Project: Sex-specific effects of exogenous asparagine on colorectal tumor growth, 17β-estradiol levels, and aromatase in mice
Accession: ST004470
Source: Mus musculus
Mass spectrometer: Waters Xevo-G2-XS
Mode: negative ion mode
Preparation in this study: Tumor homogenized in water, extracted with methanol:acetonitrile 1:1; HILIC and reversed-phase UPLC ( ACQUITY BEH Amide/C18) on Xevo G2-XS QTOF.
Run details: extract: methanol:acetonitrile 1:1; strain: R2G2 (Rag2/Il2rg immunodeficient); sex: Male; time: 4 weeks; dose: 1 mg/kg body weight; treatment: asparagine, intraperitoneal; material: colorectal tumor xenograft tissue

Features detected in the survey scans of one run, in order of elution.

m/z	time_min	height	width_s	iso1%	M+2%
241.071	1.04	2.1e3	11	-	-
305.819	1.04	8.7e2	7	-	-
583.258	1.04	8.4e2	5	-	-
653.510	1.04	2.6e3	19	54	-
723.485	1.04	2.5e3	17	-	-
750.523	1.04	1.4e3	3	-	-
376.232	1.05	1.7e3	13	-	-
202.114	1.05	1.5e3	20	-	-
699.507	1.05	9.5e2	3	-	-
200.001	1.05	7.6e2	8	-	-
239.164	1.06	2.0e3	4	-	-
237.107	1.06	1.7e3	12	-	-
273.131	1.06	1.2e3	10	-	-
228.120	1.06	9.3e2	4	-	-
283.119	1.07	1.1e3	3	-	-
701.513	1.07	1.0e3	2	-	-
245.135	1.07	9.8e2	3	-	-
779.556	1.07	7.9e2	4	-	-
187.095	1.07	2.0e3	5	-	-
739.505	1.07	1.7e3	2	-	-
196.008	1.07	1.5e3	2	-	-
159.063	1.07	1.4e3	26	-	-
700.517	1.07	1.3e3	3	-	-
238.070	1.07	1.1e3	4	-	-
236.103	1.08	6.7e3	17	-	-
166.016	1.08	4.2e3	9	-	-
115.075	1.08	2.4e3	3	-	-
272.228	1.08	2.0e3	20	-	-
195.013	1.08	1.9e3	17	-	-
764.548	1.08	4.4e3	8	47	30
602.325	1.08	7.6e2	3	-	-
221.151	1.09	4.8e3	8	21	-
764.541	1.09	4.3e3	7	48	31
145.049	1.09	2.3e3	9	-	-
794.512	1.09	1.7e3	4	-	-
257.100	1.09	9.2e2	6	-	-
713.494	1.09	8.9e2	2	-	-
242.182	1.09	8.0e2	6	-	-
311.167	1.10	3.9e3	58	-	-
673.500	1.10	3.5e3	14	51	-
378.150	1.10	7.7e2	15	-	-
249.184	1.10	7.6e2	4	-	-
712.482	1.11	1.3e3	17	-	-
130.058	1.11	1.3e3	9	-	-
750.532	1.11	1.3e3	6	-	-
699.512	1.11	8.8e2	3	-	-
760.516	1.12	8.3e2	17	-	-
197.115	1.12	7.9e2	2	-	-
583.256	1.12	8.0e2	5	-	-
628.500	1.13	6.2e3	18	-	-
280.235	1.13	3.6e3	3	-	-
441.207	1.13	2.1e3	16	25	-
173.044	1.13	1.5e3	6	-	-
228.123	1.13	1.1e3	9	-	-
613.480	1.13	1.0e3	17	-	-
285.207	1.13	8.5e2	2	-	-
168.101	1.14	1.5e3	18	-	-
305.815	1.14	8.8e2	17	-	-
286.100	1.14	7.4e2	4	-	-
437.192	1.14	1.8e3	5	-	-
220.026	1.14	1.8e3	7	-	-
276.086	1.14	8.2e2	7	-	-
738.515	1.15	4.2e3	19	-	-
420.258	1.15	1.4e3	17	-	-
719.482	1.15	9.8e2	9	-	-
599.464	1.15	9.1e2	12	46	-
178.052	1.15	2.0e3	27	-	-
245.138	1.15	1.3e3	5	-	-
126.036	1.15	9.2e2	7	-	-
323.256	1.15	8.7e2	15	-	-
312.170	1.15	8.7e2	23	-	-
204.122	1.16	7.4e2	2	-	-
708.485	1.16	1.1e3	14	-	-
185.117	1.17	3.2e3	14	-	-
739.512	1.17	1.7e3	8	-	-
229.179	1.17	1.1e3	18	-	-
217.002	1.17	8.4e2	3	-	-
347.124	1.17	8.3e2	4	-	-
285.096	1.17	3.8e3	25	-	-
358.154	1.17	1.3e3	22	-	-
417.242	1.17	1.1e3	7	-	-
794.514	1.18	1.7e3	3	-	-
243.043	1.18	1.5e3	11	-	-
417.236	1.18	1.2e3	8	-	-
917.665	1.18	1.1e3	13	-	-
126.039	1.18	8.9e2	3	-	-
285.203	1.18	8.2e2	2	-	-
419.253	1.18	5.3e3	18	-	-
242.182	1.18	1.1e3	4	-	-
273.134	1.18	9.1e2	2	-	-
357.152	1.19	6.9e3	22	-	-
373.124	1.19	1.5e3	18	-	-
579.331	1.19	8.9e2	6	-	-
409.203	1.20	1.7e3	4	30	-
167.030	1.20	1.3e3	22	-	-
245.138	1.20	1.3e3	4	-	-
779.555	1.20	8.0e2	6	-	-
709.490	1.20	7.5e2	13	-	-
253.140	1.20	4.5e3	3	-	-
239.164	1.20	3.4e3	4	-	-
277.217	1.20	1.2e3	3	-	-
372.169	1.20	1.2e3	10	-	-
716.519	1.20	1.0e3	33	-	-
405.142	1.20	8.1e2	9	-	-
243.193	1.21	3.6e3	41	-	-
437.199	1.21	2.6e3	11	-	-
337.235	1.21	1.1e3	3	-	-
257.100	1.21	9.8e2	5	-	-
130.063	1.21	8.7e2	2	-	-
127.038	1.22	5.1e3	21	11	-
601.317	1.22	4.8e3	11	32	9
427.194	1.22	1.8e3	16	29	-
83.049	1.22	1.7e3	20	-	-
385.151	1.22	1.4e3	25	-	-
267.195	1.22	1.4e3	22	-	-
417.241	1.22	1.0e3	4	-	-
579.340	1.22	8.7e2	11	-	-
271.115	1.22	7.6e2	3	-	-
374.140	1.22	2.0e3	16	-	-
617.292	1.22	1.2e3	10	-	-
126.037	1.22	8.7e2	3	-	-
387.141	1.22	8.4e2	9	-	-
567.385	1.22	7.3e2	6	-	-
291.168	1.23	5.1e3	22	-	-
744.551	1.23	1.9e3	13	-	-
804.567	1.23	8.0e2	7	-	-
822.542	1.23	7.8e2	4	-	-
982.781	1.23	7.2e2	11	-	-
865.507	1.23	7.2e2	2	-	-
242.185	1.24	1.2e3	6	-	-
216.999	1.24	8.7e2	5	-	-
801.561	1.24	7.9e2	6	-	-
159.100	1.24	1.2e3	2	-	-
197.079	1.24	9.8e2	18	-	-
835.555	1.24	9.2e2	17	-	-
130.057	1.24	8.5e2	3	-	-
701.526	1.24	7.2e2	15	-	-
239.164	1.25	4.0e3	2	-	-
405.275	1.25	2.2e3	18	29	-
228.123	1.25	1.5e3	7	-	-
792.495	1.25	2.2e3	7	-	-
391.224	1.25	2.0e3	16	25	-
272.228	1.25	1.6e3	7	-	-
156.010	1.25	1.3e3	51	-	-
390.116	1.25	7.6e2	8	-	-
371.166	1.26	4.4e3	14	-	-
191.054	1.26	1.7e3	16	-	-
135.969	1.26	1.2e3	8	-	-
401.178	1.26	1.1e3	8	-	-
285.207	1.26	1.0e3	4	-	-
202.986	1.26	8.0e2	25	-	-
870.702	1.26	7.3e2	7	-	-
239.161	1.27	4.3e3	12	-	-
115.038	1.27	3.1e3	21	-	-
283.115	1.27	1.1e3	6	-	-
795.514	1.28	3.1e3	25	-	-
794.502	1.28	2.2e3	24	-	-
259.114	1.28	7.4e2	2	-	-
240.166	1.29	8.2e2	5	-	-
126.001	1.29	8.2e2	7	-	-
792.487	1.29	2.1e3	19	-	-
725.987	1.29	9.9e2	4	-	-
980.763	1.29	8.7e2	40	-	-
787.509	1.30	7.2e2	25	-	-
243.043	1.30	1.6e3	7	-	-
79.956	1.30	1.4e3	36	-	-
236.103	1.30	1.0e3	2	-	-
377.243	1.31	3.8e3	20	-	-
423.172	1.31	3.5e3	6	23	-
116.927	1.31	2.9e3	39	-	-
112.022	1.31	2.1e3	14	-	-
725.484	1.31	1.6e3	4	-	-
713.485	1.31	1.1e3	14	-	-
170.995	1.31	8.5e2	5	-	-
216.168	1.31	8.1e2	7	-	-
238.035	1.31	1.6e3	4	-	-
300.039	1.31	9.3e2	11	-	-
421.217	1.31	8.4e2	2	-	-
752.513	1.31	7.7e2	10	-	-
767.483	1.32	9.4e2	14	-	-
285.207	1.32	9.2e2	4	-	-
337.203	1.32	9.1e2	9	-	-
738.502	1.33	1.5e3	30	-	-
485.266	1.33	1.3e3	11	-	-
279.996	1.33	8.5e2	7	-	-
818.501	1.33	8.3e2	11	-	-
547.247	1.33	7.6e2	9	-	-
387.147	1.33	7.4e2	6	-	-
245.026	1.33	4.1e3	3	-	-
239.164	1.33	3.9e3	3	-	-
315.252	1.33	2.2e3	20	25	-
465.242	1.33	1.3e3	3	32	-
206.012	1.33	8.8e2	8	-	-
901.579	1.33	7.7e2	3	-	-
282.251	1.34	2.1e3	4	-	-
856.681	1.34	1.4e3	29	-	-
228.123	1.34	1.0e3	6	-	-
378.246	1.34	8.9e2	18	-	-
750.521	1.34	1.2e3	4	-	-
242.182	1.34	1.1e3	2	-	-
248.577	1.34	9.8e2	4	-	-
798.535	1.35	1.9e3	18	71	-
767.493	1.35	7.8e2	4	-	-
255.085	1.35	7.7e2	4	-	-
146.964	1.36	3.6e3	32	-	-
854.668	1.36	1.7e3	20	52	-
235.018	1.36	9.5e2	8	-	-
801.562	1.36	9.3e2	11	-	-
804.571	1.36	8.0e2	3	-	-
217.002	1.36	9.9e2	4	-	-
270.208	1.36	7.8e2	3	-	-
954.752	1.36	7.5e2	6	-	-
741.507	1.37	1.3e3	13	-	-
802.566	1.37	7.8e2	8	-	-
725.995	1.37	1.3e3	8	-	-
810.673	1.37	8.7e2	5	-	-
243.043	1.38	1.2e3	4	-	-
279.996	1.38	1.0e3	8	-	-
758.574	1.38	7.7e2	2	-	-
284.267	1.38	1.6e3	3	-	-
233.151	1.38	1.5e3	2	-	-
485.273	1.38	1.1e3	6	-	-
810.683	1.38	1.1e3	10	47	-
873.677	1.38	9.4e2	22	-	-
300.035	1.38	9.2e2	5	-	-
761.530	1.39	1.4e3	15	-	-
799.545	1.39	1.3e3	15	-	-
808.668	1.39	1.1e3	3	-	-
300.039	1.39	9.3e2	11	-	-
744.487	1.39	3.0e3	18	-	-
868.681	1.39	9.8e2	13	-	-
759.517	1.40	1.1e3	20	-	-
209.947	1.40	1.5e3	27	-	-
871.659	1.40	1.2e3	11	-	-
255.085	1.40	7.6e2	6	-	-
221.078	1.40	7.5e2	10	-	-
743.483	1.41	6.3e3	20	-	-
238.035	1.41	1.3e3	7	-	-
808.660	1.41	1.0e3	15	62	-
870.698	1.41	9.6e2	19	-	-
312.169	1.41	8.1e2	42	-	-
334.257	1.41	4.1e3	19	-	-
248.580	1.41	1.2e3	7	-	-
724.986	1.41	9.8e2	8	-	-
725.985	1.41	9.7e2	5	-	-
290.166	1.42	5.9e3	3	-	-
586.251	1.42	2.0e3	7	30	-
297.242	1.42	1.0e3	6	-	-
881.517	1.42	8.0e2	4	-	-
463.281	1.42	6.0e3	19	31	-
485.267	1.42	1.3e3	12	35	-
752.510	1.42	9.9e2	10	-	-
821.534	1.42	9.8e2	4	-	-
762.539	1.42	8.5e2	5	-	-
253.143	1.43	5.6e3	2	-	-
740.514	1.43	1.2e3	4	-	-
901.582	1.43	7.6e2	3	-	-
285.207	1.44	8.5e2	3	-	-
171.100	1.44	5.5e3	30	-	-
719.481	1.44	3.9e3	20	39	26
435.249	1.44	2.6e3	23	30	-
717.469	1.45	2.1e3	20	45	-
248.577	1.45	1.1e3	5	-	-
246.104	1.45	1.1e3	2	-	-
313.092	1.45	8.0e2	5	-	-
285.096	1.45	1.9e3	3	-	-
761.538	1.46	1.3e3	8	-	-
359.081	1.46	8.8e2	3	-	-
833.496	1.46	8.7e2	23	-	-
461.265	1.46	6.4e3	21	28	-
712.485	1.46	1.1e3	11	-	-
902.593	1.46	1.1e3	13	-	-
379.109	1.46	9.1e2	13	-	-
802.566	1.47	9.6e2	4	59	108
758.575	1.47	9.1e2	15	-	-
762.532	1.47	9.1e2	4	-	-
202.983	1.47	8.4e2	2	-	-
166.049	1.47	3.4e3	19	-	-
832.491	1.47	1.3e3	13	-	-
497.165	1.48	1.6e3	20	35	-
300.039	1.48	8.8e2	7	-	-
829.518	1.48	8.4e2	13	-	-
767.488	1.48	7.4e2	2	-	-
726.495	1.48	9.4e2	8	-	-
257.077	1.49	3.5e3	4	-	-
698.553	1.49	1.1e3	19	-	-
173.993	1.49	1.0e3	19	-	-
724.984	1.49	8.4e2	7	-	-
437.265	1.49	5.1e3	23	28	8
269.052	1.49	1.3e3	14	-	-
259.117	1.49	1.2e3	11	-	-
800.559	1.49	8.0e2	3	-	-
284.264	1.50	2.0e3	7	-	-
280.232	1.50	1.6e3	7	-	-
357.109	1.50	1.2e3	3	-	-
206.013	1.50	7.9e2	4	-	-
135.942	1.50	1.2e3	1	-	-
857.686	1.50	8.1e2	23	-	-
279.992	1.51	9.3e2	5	-	-
180.028	1.51	7.8e2	48	-	-
752.510	1.51	9.9e2	10	-	-
495.234	1.51	7.3e2	4	-	-
304.076	1.53	2.3e3	11	-	-
216.999	1.53	1.2e3	3	-	-
801.565	1.53	8.6e2	3	-	-
203.028	1.53	1.7e3	2	24	-
883.525	1.54	7.2e2	3	-	-
207.952	1.54	8.1e2	6	-	-
359.077	1.54	8.1e2	10	-	-
233.151	1.55	1.3e3	7	-	-
741.510	1.55	1.0e3	3	-	-
877.579	1.55	9.1e2	4	-	-
135.944	1.55	1.2e3	5	-	-
851.554	1.56	7.3e2	5	-	-
763.514	1.56	7.6e2	3	-	-
248.580	1.57	1.5e3	6	-	-
862.596	1.57	1.1e3	7	-	-
989.602	1.57	8.2e2	5	-	-
285.096	1.58	2.6e3	4	-	-
289.162	1.58	2.4e3	3	-	-
191.018	1.58	2.4e3	10	-	-
543.192	1.58	1.0e3	9	-	-
815.501	1.58	9.7e2	20	-	-
270.205	1.58	8.0e2	18	-	-
495.230	1.58	7.5e2	3	-	-
989.609	1.59	8.3e2	12	-	-
287.087	1.59	6.1e3	12	-	-
249.078	1.59	1.1e3	7	-	-
488.193	1.59	1.0e3	8	-	-
153.003	1.59	8.2e2	8	-	-
313.089	1.60	2.1e3	11	-	-
163.023	1.60	1.9e3	15	-	-
742.534	1.60	1.7e3	33	-	-
751.541	1.60	1.5e3	3	-	-
413.261	1.60	8.6e2	6	-	-
542.190	1.60	3.0e3	10	-	-
294.081	1.60	1.2e3	13	-	-
233.154	1.60	9.5e2	3	-	-
138.054	1.60	8.7e2	24	-	-
487.191	1.61	3.5e3	8	-	-
265.147	1.61	3.8e3	12	-	-
217.048	1.61	2.2e3	2	-	-
113.023	1.61	1.9e3	13	-	-
337.235	1.61	1.6e3	29	31	-
476.277	1.61	1.2e3	9	-	-
403.135	1.61	1.1e3	10	-	-
323.084	1.61	9.8e2	13	-	-
197.116	1.61	8.3e2	6	-	-
299.255	1.61	8.2e2	10	-	-
229.105	1.61	7.9e2	5	-	-
593.169	1.62	5.9e3	8	-	-
125.034	1.62	4.6e3	10	-	-
552.320	1.62	2.7e3	10	43	-
497.323	1.62	2.3e3	8	-	-
169.085	1.62	2.0e3	16	-	-
850.588	1.62	1.8e3	6	-	-
578.334	1.62	1.7e3	11	-	-
453.185	1.62	1.6e3	10	-	-
309.067	1.62	1.3e3	3	-	-
327.104	1.62	1.2e3	14	-	-
538.171	1.62	9.9e2	7	-	-
595.168	1.62	8.6e2	10	-	-
810.683	1.62	7.6e2	9	-	-
485.275	1.62	7.3e2	10	-	-
344.083	1.63	1.9e3	15	-	-
201.147	1.63	1.9e3	26	-	-
323.219	1.63	1.5e3	12	-	-
248.577	1.63	1.5e3	4	-	-
835.567	1.63	1.5e3	8	-	-
723.474	1.63	1.2e3	5	68	-
288.089	1.63	1.1e3	13	-	-
525.351	1.63	9.4e2	9	-	-
409.234	1.63	7.6e2	14	-	-
181.048	1.63	3.8e3	13	-	-
284.264	1.63	3.0e3	8	-	-
713.492	1.63	1.4e3	3	-	-
523.338	1.63	1.3e3	10	39	-
399.115	1.63	1.1e3	10	-	-
698.559	1.63	9.5e2	3	-	-
279.996	1.63	8.1e2	8	-	-
257.238	1.63	7.8e2	4	-	-
760.512	1.63	7.7e2	4	-	-
982.774	1.63	7.3e2	3	-	-
277.057	1.64	5.5e3	11	12	-
280.235	1.64	2.6e3	8	-	-
342.245	1.64	2.0e3	17	-	-
301.101	1.64	1.6e3	10	-	-
285.203	1.64	1.4e3	14	-	-
259.114	1.64	1.0e3	7	-	-
739.503	1.64	1.0e3	16	-	-
130.085	1.64	9.6e2	24	-	-
447.132	1.64	5.3e3	20	-	-
91.054	1.64	2.3e3	11	-	-
243.084	1.64	1.6e3	9	-	-
740.515	1.64	1.3e3	14	-	-
508.184	1.64	1.2e3	12	-	-
107.035	1.64	1.1e3	10	-	-
968.629	1.64	9.1e2	3	53	-
441.251	1.64	8.6e2	32	-	-
329.231	1.65	2.7e3	18	26	-
